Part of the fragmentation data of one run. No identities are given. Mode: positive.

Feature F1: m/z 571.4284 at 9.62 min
<pre>
1. 89.0542;30
2. 108.1061;12
3. 124.0815;29
4. 127.1445;12
5. 133.0856;100
6. 134.0894;13
7. 144.0789;14
8. 146.0957;14
9. 151.0750;12
10. 166.0871;20
11. 177.1142;23
12. 181.0490;11
13. 188.0990;22
14. 199.1263;23
15. 205.1241;20
16. 207.0653;18
17. 209.0747;11
18. 221.1371;20
19. 241.0688;11
20. 253.0677;29
21. 261.1815;11
22. 283.1777;11
23. 292.7727;14
24. 327.1442;11
25. 341.3295;11
26. 402.3021;12
27. 459.3116;11
28. 503.3076;13
</pre>

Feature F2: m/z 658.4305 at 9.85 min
<pre>
1. 87.0456;6
2. 150.1283;11
3. 155.1786;6
4. 164.0787;6
5. 201.1256;6
6. 227.2491;6
7. 228.1418;9
8. 229.1260;9
9. 246.1478;15
10. 247.1351;7
11. 274.1472;11
12. 275.1469;6
13. 292.1566;46
14. 293.1610;9
15. 317.1273;6
16. 341.1577;7
17. 374.1460;9
18. 426.2634;10
19. 434.1794;7
20. 486.2844;7
21. 487.2894;7
22. 521.0701;6
23. 538.3884;6
24. 546.2998;10
25. 547.3578;6
26. 598.4120;14
27. 599.4109;8
28. 658.4305;100
</pre>

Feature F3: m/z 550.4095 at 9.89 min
<pre>
1. 94.0296;24
2. 95.0831;24
3. 119.0476;27
4. 121.0624;29
5. 175.1119;28
6. 197.1245;23
7. 202.1259;64
8. 216.1212;23
9. 221.1148;29
10. 222.1268;24
11. 225.1174;26
12. 243.1313;37
13. 244.1379;23
14. 248.1298;100
15. 249.1306;23
16. 250.1334;27
17. 254.2448;22
18. 264.2755;56
19. 282.2791;24
20. 310.2687;26
21. 337.2491;48
22. 355.2570;51
23. 377.2098;27
24. 436.2802;31
25. 457.3512;24
26. 467.3866;29
27. 547.3341;26
28. 548.3204;23
</pre>

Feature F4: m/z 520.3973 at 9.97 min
<pre>
1. 85.0997;12
2. 89.0581;15
3. 115.0005;13
4. 139.0727;12
5. 149.0298;15
6. 173.1297;12
7. 193.1145;13
8. 199.1344;10
9. 215.7645;13
10. 254.2471;100
11. 255.0756;8
12. 255.2517;35
13. 255.8826;8
14. 257.0254;9
15. 267.8678;16
16. 289.7166;9
17. 298.3504;11
18. 311.2810;11
19. 368.3398;8
20. 381.3360;17
21. 410.0789;9
22. 463.4713;9
23. 481.2748;9
24. 492.4196;10
25. 517.3909;9
26. 517.4497;9
27. 518.4759;11
28. 520.3961;36
</pre>

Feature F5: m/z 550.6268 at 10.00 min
<pre>
1. 87.0435;11
2. 97.1018;10
3. 142.9448;10
4. 149.1002;11
5. 205.2269;10
6. 219.2414;7
7. 236.2387;10
8. 249.1356;11
9. 252.2608;8
10. 254.2414;10
11. 264.2719;10
12. 265.1605;8
13. 282.2839;10
14. 283.2968;9
15. 284.1741;10
16. 313.2693;11
17. 313.3256;11
18. 323.1159;10
19. 355.2616;9
20. 359.2141;7
21. 378.2562;9
22. 469.1804;7
23. 524.8510;12
24. 536.8090;7
25. 547.3380;8
26. 547.3845;8
27. 547.4821;10
28. 550.6318;100
</pre>

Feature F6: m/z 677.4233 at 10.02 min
<pre>
1. 52.9585;13
2. 105.0689;14
3. 161.0597;19
4. 187.1040;18
5. 195.0975;15
6. 217.0834;15
7. 239.0901;17
8. 247.1378;15
9. 251.0910;26
10. 258.1038;15
11. 270.1173;14
12. 280.0840;14
13. 295.1180;15
14. 353.1665;26
15. 355.1631;15
16. 363.1582;14
17. 367.2114;17
18. 401.9520;15
19. 506.2784;15
20. 551.3346;18
21. 565.2946;15
22. 586.5413;14
23. 617.4706;16
24. 618.4162;21
25. 663.4434;14
26. 674.3941;15
27. 674.4716;17
28. 677.4278;100
</pre>

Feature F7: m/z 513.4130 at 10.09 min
<pre>
1. 95.0811;6
2. 115.0517;4
3. 163.1198;6
4. 174.0622;5
5. 211.1526;5
6. 219.0972;3
7. 227.2366;6
8. 254.2413;4
9. 283.2709;8
10. 314.8687;3
11. 318.8033;4
12. 326.1567;3
13. 354.8159;4
14. 357.2314;5
15. 361.3044;3
16. 363.7949;4
17. 376.2640;7
18. 408.9727;5
19. 411.2915;3
20. 422.1625;5
21. 469.2580;5
22. 503.0052;7
23. 510.6173;4
24. 510.8015;4
25. 511.3004;3
26. 511.3588;3
27. 513.4128;100
</pre>

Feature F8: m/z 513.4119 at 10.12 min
<pre>
1. 85.0943;7
2. 134.0875;4
3. 152.0837;8
4. 181.0495;6
5. 184.0765;7
6. 229.2218;4
7. 237.1074;4
8. 238.2536;8
9. 251.1699;6
10. 256.2581;6
11. 257.1914;5
12. 264.2721;4
13. 265.1647;6
14. 297.2289;5
15. 355.2881;5
16. 381.3169;5
17. 418.3363;4
18. 426.8030;4
19. 427.2672;4
20. 464.0324;5
21. 471.2412;4
22. 472.0831;5
23. 478.0013;4
24. 496.8941;6
25. 510.3617;4
26. 511.4131;6
27. 511.5704;6
28. 513.4148;100
</pre>

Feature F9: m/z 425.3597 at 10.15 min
<pre>
1. 99.0466;11
2. 112.0856;9
3. 122.0965;8
4. 147.0101;9
5. 150.9040;8
6. 187.0139;10
7. 197.0791;5
8. 199.0906;8
9. 218.9379;5
10. 237.1466;7
11. 242.8622;8
12. 263.2028;4
13. 269.0561;6
14. 278.1340;8
15. 303.2593;6
16. 327.2987;4
17. 344.1760;10
18. 345.0690;5
19. 351.0695;8
20. 393.4401;4
21. 395.7264;7
22. 411.3592;5
23. 423.1711;4
24. 425.3610;100
</pre>

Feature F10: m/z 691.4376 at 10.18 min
<pre>
1. 74.9177;4
2. 87.0953;5
3. 118.0818;5
4. 166.0906;4
5. 177.0935;4
6. 184.0716;100
7. 185.0721;5
8. 223.0973;9
9. 233.0929;4
10. 234.0758;6
11. 242.2832;7
12. 251.0921;38
13. 252.0912;8
14. 269.1039;10
15. 313.3918;4
16. 325.1593;9
17. 326.1681;6
18. 327.1685;4
19. 519.2890;6
20. 520.2944;6
21. 572.4003;4
22. 579.3113;6
23. 610.4555;7
24. 631.4164;17
25. 632.4233;4
26. 688.4751;21
27. 689.4753;5
28. 691.4379;94
</pre>

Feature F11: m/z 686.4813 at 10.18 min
<pre>
1. 105.0666;5
2. 117.0875;7
3. 151.1092;5
4. 176.9031;6
5. 189.0901;7
6. 205.0853;23
7. 206.0883;9
8. 214.0942;6
9. 223.0941;7
10. 233.0807;20
11. 234.0815;8
12. 234.1521;9
13. 240.1375;5
14. 251.0903;100
15. 252.0920;17
16. 253.1063;7
17. 262.1331;9
18. 269.1017;21
19. 307.1521;12
20. 308.1520;13
21. 309.1589;8
22. 325.1643;36
23. 326.1679;11
24. 364.2072;8
25. 437.2788;6
26. 448.2890;5
27. 576.3384;6
28. 631.4156;7
</pre>

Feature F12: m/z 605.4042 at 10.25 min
<pre>
1. 85.1126;9
2. 111.0403;8
3. 133.0995;9
4. 135.0976;7
5. 160.1202;7
6. 173.1459;7
7. 179.0713;8
8. 190.0561;7
9. 194.0773;8
10. 197.0792;12
11. 199.0940;8
12. 208.0733;8
13. 225.0742;51
14. 226.0757;7
15. 228.0869;7
16. 243.2255;8
17. 258.1487;9
18. 272.2356;8
19. 282.2742;7
20. 290.1332;7
21. 391.2757;7
22. 421.2617;7
23. 433.2655;13
24. 473.3495;7
25. 493.2709;22
26. 545.3837;24
27. 590.6460;8
28. 605.4061;100
</pre>

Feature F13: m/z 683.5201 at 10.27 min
<pre>
1. 101.0698;14
2. 102.0709;9
3. 205.0871;11
4. 223.0936;14
5. 233.0820;14
6. 234.1528;17
7. 244.1362;11
8. 244.1598;9
9. 251.0905;98
10. 252.0965;11
11. 262.1388;21
12. 269.1013;84
13. 269.1444;12
14. 272.1281;12
15. 280.1559;14
16. 290.1356;28
17. 306.1370;10
18. 308.1492;100
19. 309.1495;21
20. 310.1495;9
21. 325.1669;32
22. 326.1641;19
23. 331.0648;9
24. 364.2110;15
25. 365.2107;14
26. 381.2260;12
27. 382.2210;13
28. 574.3277;9
</pre>

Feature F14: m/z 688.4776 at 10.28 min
<pre>
1. 102.0690;13
2. 139.0777;10
3. 184.0719;36
4. 205.0862;17
5. 215.0697;10
6. 233.0798;22
7. 234.0887;12
8. 251.0920;95
9. 252.0952;22
10. 260.1201;12
11. 263.1619;8
12. 267.1465;9
13. 269.1025;88
14. 270.1064;13
15. 280.1555;9
16. 308.1541;18
17. 325.1676;23
18. 326.1831;9
19. 381.2276;11
20. 519.2825;10
21. 558.8956;9
22. 576.3538;10
23. 577.3486;8
24. 628.4501;11
25. 629.4654;13
26. 631.4186;26
27. 686.4575;17
28. 688.4769;100
</pre>

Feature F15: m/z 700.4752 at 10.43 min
<pre>
1. 77.0126;4
2. 86.0930;7
3. 95.0845;6
4. 121.1002;4
5. 124.9992;4
6. 149.1295;3
7. 151.1438;3
8. 184.0727;100
9. 201.0904;5
10. 256.1291;6
11. 265.2618;4
12. 279.2745;4
13. 292.1519;12
14. 320.1516;16
15. 321.1577;11
16. 322.1544;4
17. 337.2694;9
18. 339.2838;9
19. 340.2919;6
20. 364.2559;8
21. 365.2677;4
22. 528.3322;8
23. 529.3392;6
24. 588.3481;9
25. 589.3573;7
26. 640.4523;7
27. 641.4632;3
28. 700.4745;67
</pre>

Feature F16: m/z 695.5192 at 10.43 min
<pre>
1. 87.0399;4
2. 129.8515;4
3. 163.1199;4
4. 174.1305;4
5. 184.0723;35
6. 185.0795;4
7. 201.1263;4
8. 228.1357;6
9. 246.1535;6
10. 255.2440;4
11. 256.1285;7
12. 274.1440;28
13. 275.1475;6
14. 284.1241;4
15. 284.9254;4
16. 292.1552;16
17. 293.1555;6
18. 302.1345;19
19. 309.2749;4
20. 320.1491;100
21. 321.1533;28
22. 322.1526;5
23. 337.2823;4
24. 376.2079;10
25. 394.2213;19
26. 506.3459;5
27. 692.4259;6
28. 692.4682;5
</pre>

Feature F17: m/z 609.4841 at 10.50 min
<pre>
1. 101.0711;11
2. 121.0632;21
3. 147.1132;20
4. 151.0925;15
5. 158.1667;13
6. 175.1120;12
7. 177.1258;21
8. 202.1245;14
9. 204.1363;100
10. 205.1421;21
11. 206.1494;11
12. 220.1353;15
13. 221.1412;14
14. 232.1365;12
15. 248.1270;15
16. 276.1241;79
17. 277.1226;23
18. 282.2800;11
19. 282.3189;12
20. 294.1331;21
21. 299.0618;11
22. 327.3295;17
23. 328.3261;12
24. 333.1950;18
25. 343.9077;11
26. 350.1992;29
27. 493.5410;11
28. 606.3924;12
</pre>

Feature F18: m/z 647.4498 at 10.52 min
<pre>
1. 101.0909;8
2. 124.0838;7
3. 141.1715;7
4. 152.0982;6
5. 152.1153;9
6. 189.1050;8
7. 209.0792;7
8. 255.0912;10
9. 262.2525;7
10. 273.2395;7
11. 280.2644;7
12. 337.8441;10
13. 371.2484;6
14. 373.2620;9
15. 405.1852;7
16. 423.1878;6
17. 445.1594;8
18. 470.5502;9
19. 517.3044;12
20. 533.1027;8
21. 533.8695;6
22. 535.3234;29
23. 536.3324;13
24. 627.4732;7
25. 645.4008;7
26. 645.4655;6
27. 645.5422;8
28. 647.4494;100
</pre>

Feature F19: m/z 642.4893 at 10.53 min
<pre>
1. 98.9814;12
2. 133.0846;19
3. 136.0811;14
4. 147.1187;16
5. 151.0751;14
6. 153.0607;23
7. 163.0790;18
8. 179.0699;12
9. 181.0522;94
10. 191.1800;12
11. 197.0178;14
12. 205.1413;14
13. 209.0825;48
14. 209.1610;15
15. 210.0878;14
16. 216.9279;12
17. 232.1318;13
18. 234.0347;12
19. 240.2240;13
20. 243.0576;17
21. 253.0690;100
22. 254.0656;12
23. 271.0808;24
24. 283.2580;20
25. 311.3088;21
26. 312.3021;12
27. 337.1831;15
28. 349.1914;12
</pre>

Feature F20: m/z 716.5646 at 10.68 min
<pre>
1. 86.0964;8
2. 152.0981;7
3. 167.0014;6
4. 184.0464;9
5. 184.0724;100
6. 185.0753;17
7. 237.2171;7
8. 247.2436;8
9. 252.2668;25
10. 253.2682;11
11. 254.2517;7
12. 264.2696;58
13. 265.2680;19
14. 267.0838;10
15. 282.2807;8
16. 293.2849;6
17. 337.2852;6
18. 444.3306;8
19. 507.4919;7
20. 518.4933;11
21. 519.4958;15
22. 536.4998;16
23. 537.5071;9
24. 537.6052;7
25. 538.5133;15
26. 577.5169;10
27. 698.5476;8
28. 714.4912;8
</pre>

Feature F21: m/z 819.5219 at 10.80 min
<pre>
1. 86.0947;17
2. 108.0815;20
3. 123.1159;18
4. 149.0444;17
5. 184.0728;100
6. 185.0784;17
7. 215.1810;20
8. 233.1721;17
9. 265.1116;26
10. 282.1071;16
11. 346.0342;18
12. 379.1716;17
13. 491.2780;17
14. 496.3048;17
15. 536.2659;18
16. 565.3657;16
17. 587.5770;18
18. 645.4926;29
19. 738.5682;16
20. 757.5233;20
21. 759.4966;17
22. 759.5482;18
23. 760.5396;34
24. 760.5874;19
25. 773.4974;25
26. 816.5623;41
27. 817.5775;23
28. 819.5218;76
</pre>

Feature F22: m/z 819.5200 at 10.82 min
<pre>
1. 151.1951;13
2. 158.8649;11
3. 184.0725;76
4. 194.9977;10
5. 200.9720;11
6. 204.1833;11
7. 237.0768;11
8. 264.1880;12
9. 283.1185;15
10. 287.0870;14
11. 320.1407;12
12. 323.1137;29
13. 351.1933;12
14. 379.1772;12
15. 396.2456;11
16. 435.2383;11
17. 481.2315;12
18. 524.1548;11
19. 555.3478;11
20. 754.5311;27
21. 756.5483;25
22. 756.5896;12
23. 758.5572;21
24. 759.5170;21
25. 815.6592;12
26. 816.5677;25
27. 817.5695;20
28. 819.5207;100
</pre>

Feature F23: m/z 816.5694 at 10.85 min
<pre>
1. 124.9981;24
2. 184.0723;100
3. 186.0728;21
4. 195.1339;17
5. 248.1485;18
6. 261.1309;17
7. 277.1072;32
8. 283.1179;27
9. 284.1376;18
10. 293.1853;17
11. 305.1007;29
12. 323.1179;48
13. 324.1140;47
14. 340.1141;17
15. 341.1245;31
16. 362.1606;17
17. 379.1703;36
18. 397.1944;18
19. 453.2473;20
20. 510.3171;19
21. 561.3888;18
22. 757.5252;24
23. 759.5024;39
24. 759.5363;19
25. 813.5905;25
26. 813.6814;25
27. 814.5410;23
28. 816.5607;80
</pre>

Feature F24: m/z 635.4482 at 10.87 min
<pre>
1. 101.0666;11
2. 135.0084;14
3. 146.9983;11
4. 162.9953;11
5. 181.1242;12
6. 188.1032;10
7. 223.0606;11
8. 224.0861;8
9. 241.0726;9
10. 242.0732;9
11. 297.1326;10
12. 299.3000;12
13. 310.3137;12
14. 323.0479;13
15. 327.3387;10
16. 394.1902;9
17. 406.3235;9
18. 415.2393;12
19. 438.0624;8
20. 475.2840;9
21. 477.3534;9
22. 516.3286;9
23. 521.3113;27
24. 522.3069;10
25. 523.0535;15
26. 523.3198;24
27. 633.4307;52
28. 635.4512;100
</pre>

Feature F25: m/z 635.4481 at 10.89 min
<pre>
1. 101.0679;14
2. 117.0840;11
3. 175.1653;14
4. 191.1086;9
5. 225.0691;11
6. 242.0670;14
7. 263.2515;14
8. 273.1115;10
9. 283.2639;10
10. 294.1692;11
11. 310.3066;11
12. 327.0258;10
13. 411.1989;9
14. 499.2757;18
15. 505.2409;11
16. 508.2480;10
17. 516.8661;12
18. 521.3167;29
19. 522.2990;10
20. 523.3284;31
21. 524.3316;20
22. 578.3852;10
23. 583.9296;10
24. 603.4141;11
25. 631.8979;12
26. 632.6476;9
27. 633.4376;51
28. 635.4514;100
</pre>

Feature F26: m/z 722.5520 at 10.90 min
<pre>
1. 87.0398;6
2. 93.0642;6
3. 115.1113;6
4. 135.0766;6
5. 157.1032;6
6. 161.0293;6
7. 164.0094;11
8. 175.1307;7
9. 184.0722;54
10. 185.0762;11
11. 279.2671;7
12. 292.1678;7
13. 308.1670;7
14. 332.1539;6
15. 336.1398;9
16. 338.1914;6
17. 542.4913;10
18. 543.4835;7
19. 579.5905;6
20. 605.5431;8
21. 628.5594;6
22. 665.4361;6
23. 666.4840;10
24. 667.5023;7
25. 710.4460;6
26. 719.4502;6
27. 720.5583;6
28. 722.5547;100
</pre>

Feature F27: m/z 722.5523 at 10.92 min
<pre>
1. 87.0415;6
2. 108.0812;4
3. 124.9954;4
4. 131.0476;6
5. 145.0834;7
6. 161.0744;5
7. 179.1732;5
8. 184.0724;33
9. 184.1758;4
10. 187.1335;5
11. 195.1220;4
12. 199.1719;5
13. 261.2552;4
14. 290.1377;10
15. 313.2755;5
16. 320.8679;4
17. 336.1456;5
18. 441.2251;4
19. 446.2709;4
20. 458.8257;4
21. 533.4279;4
22. 542.4899;8
23. 578.5004;5
24. 659.4387;4
25. 661.5026;4
26. 666.4814;9
27. 719.5895;4
28. 722.5529;100
</pre>

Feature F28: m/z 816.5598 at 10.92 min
<pre>
1. 87.0415;13
2. 97.1015;15
3. 109.0755;16
4. 175.1097;14
5. 184.0718;100
6. 203.1330;13
7. 242.0820;13
8. 245.0808;13
9. 272.1591;16
10. 312.1436;16
11. 315.9941;13
12. 316.1637;14
13. 320.1704;16
14. 323.1104;39
15. 341.3016;13
16. 359.1831;13
17. 369.1634;14
18. 379.1727;32
19. 407.2047;13
20. 625.5302;13
21. 634.5148;17
22. 756.5339;13
23. 757.5054;17
24. 759.5123;20
25. 770.4966;14
26. 813.5416;19
27. 814.5366;20
28. 816.5565;65
</pre>

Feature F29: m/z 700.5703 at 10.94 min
<pre>
1. 95.0827;3
2. 135.9719;3
3. 155.0961;3
4. 156.0482;3
5. 163.1853;3
6. 184.0732;36
7. 214.1841;3
8. 233.1696;3
9. 252.2701;7
10. 264.2682;100
11. 265.2706;25
12. 282.2792;21
13. 339.2900;5
14. 406.3586;3
15. 444.3340;6
16. 461.2942;3
17. 490.4955;4
18. 502.4975;11
19. 503.4977;6
20. 504.5131;9
21. 520.5087;24
22. 521.5121;10
23. 525.5282;3
24. 534.4840;3
25. 563.5383;3
26. 661.4357;3
27. 682.5608;14
28. 683.5613;3
</pre>

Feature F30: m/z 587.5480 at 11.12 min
<pre>
1. 125.0934;7
2. 176.0636;6
3. 196.0871;5
4. 198.9759;5
5. 217.0803;5
6. 221.1528;6
7. 229.9142;5
8. 237.7872;7
9. 256.2292;6
10. 291.2343;5
11. 295.2476;6
12. 296.2287;5
13. 301.1242;5
14. 304.2506;5
15. 311.2914;6
16. 324.2029;5
17. 371.2333;7
18. 402.4182;5
19. 405.2424;4
20. 410.9970;6
21. 411.2630;6
22. 456.0377;6
23. 511.2731;7
24. 512.8610;6
25. 520.2658;6
26. 585.0880;6
27. 585.5545;6
28. 587.5492;100
</pre>

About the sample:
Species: Homo sapiens
Mass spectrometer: maXis
Study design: Sputum samples were collected from a single non-cystic fibrosis patient at several time points. The design is a longitudinal series with three injections per time point, plus blanks.
Run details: time: day -65; method: maXis; clinical group: non-cystic fibrosis; material: sputum
Project: Rapid Response non-CF1
Repository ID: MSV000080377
